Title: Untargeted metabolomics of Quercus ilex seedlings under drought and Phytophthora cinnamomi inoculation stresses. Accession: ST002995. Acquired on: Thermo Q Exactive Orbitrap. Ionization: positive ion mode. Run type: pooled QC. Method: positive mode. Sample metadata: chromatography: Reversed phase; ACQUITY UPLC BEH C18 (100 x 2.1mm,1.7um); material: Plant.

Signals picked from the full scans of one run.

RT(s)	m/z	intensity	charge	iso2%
438	515.2244	5.3e6	1	-
438	239.2001	1.8e6	-	-
438	510.2689	1.5e6	-	-
438	533.2352	1.5e6	1	-
439	327.1586	3.2e6	-	-
439	362.1955	2.6e6	-	-
439	345.1691	2.3e6	-	-
439	279.1926	1.8e6	-	-
439	679.3289	1.6e6	-	-
439	137.0594	1.2e6	-	-
439	252.1572	1.1e6	-	-
439	149.9971	1.1e6	-	-
439	657.3468	1.0e6	-	-
439	309.2032	9.7e5	-	-
441	644.9507	1.4e6	2	-
441	357.2607	1.2e6	-	-
441	499.2142	7.8e6	1	-
441	555.2768	2.0e6	-	-
441	494.2590	1.4e6	1	-
442	517.2399	1.6e6	-	-
442	525.2299	1.5e6	1	-
442	547.2509	1.5e6	-	-
442	268.1879	1.3e6	-	-
442	214.1798	1.1e6	-	-
442	425.2139	9.4e5	-	-
443	193.1197	8.7e6	-	-
443	255.0900	2.3e6	-	-
443	483.2193	1.7e6	1	-
443	237.1845	1.2e6	-	-
443	477.2459	8.8e5	-	-
444	384.2795	2.4e6	-	-
444	659.1361	2.4e6	1	-
444	637.1543	2.4e6	1	-
444	343.2838	1.8e6	1	-
444	513.2300	1.7e6	1	-
444	637.1881	1.6e6	1	-
444	277.1770	1.6e6	1	-
444	249.1093	1.5e6	-	-
444	457.2038	1.5e6	-	-
444	339.1774	1.0e6	-	-
444	225.1092	8.7e5	-	-
445	251.1614	6.5e6	-	-
445	577.2247	5.3e6	1	-
445	548.3478	1.4e6	-	-
445	317.1955	1.4e6	-	-
445	175.1478	1.4e6	-	-
445	223.1689	1.2e6	-	-
445	615.2065	1.1e6	-	-
445	245.1508	8.7e5	-	-
446	213.1457	4.7e6	-	-
446	231.1352	3.0e6	1	-
446	279.1927	2.9e6	-	-
446	193.1585	2.2e6	-	-
446	211.1689	2.2e6	-	-
446	525.3626	1.3e6	1	-
446	225.1482	1.2e6	-	-
446	257.2107	1.1e6	-	-
446	443.2246	1.0e6	-	-
446	499.2505	1.0e6	-	-
446	653.2193	9.9e5	1	-
446	439.1932	3.0e6	1	-
446	291.1198	1.8e6	-	-
446	641.3135	8.9e5	1	-
447	177.1635	8.1e6	1	-
447	195.1741	4.8e6	-	-
447	423.2347	1.8e6	1	-
448	238.1773	4.4e6	-	-
448	701.4928	3.2e6	2	-
448	216.1955	3.2e6	-	-
448	485.2352	1.6e6	1	-
448	690.5017	1.2e6	2	-
448	679.5110	1.2e6	2	-
449	487.2142	6.5e6	1	-
449	348.2012	1.4e6	-	-
449	482.2589	9.8e5	-	-
450	547.2142	9.3e6	1	-
450	231.0988	4.4e6	1	-
450	507.2209	1.1e6	-	-
450	542.2590	9.1e5	-	-
451	541.2248	3.8e6	1	-
451	439.2295	2.8e6	-	-
451	341.2658	2.1e6	1	-
452	188.2006	2.3e6	-	-
452	507.1830	1.1e6	-	-
452	485.2010	9.2e5	-	-
453	149.0230	7.7e6	-	-
453	223.0962	7.6e6	1	-
453	466.2640	3.9e6	1	-
453	545.3287	2.4e6	-	-
453	163.0387	2.0e6	-	-
453	181.0492	1.9e6	-	-
453	531.2768	1.5e6	-	-
453	539.2829	1.4e6	-	-
453	501.2301	1.2e6	1	-
453	268.1539	1.2e6	-	-
453	609.2874	1.1e6	-	-
455	758.0347	3.0e6	2	-
455	235.1689	2.7e6	1	-
455	307.2627	2.2e6	1	-
455	253.1794	1.7e6	-	-
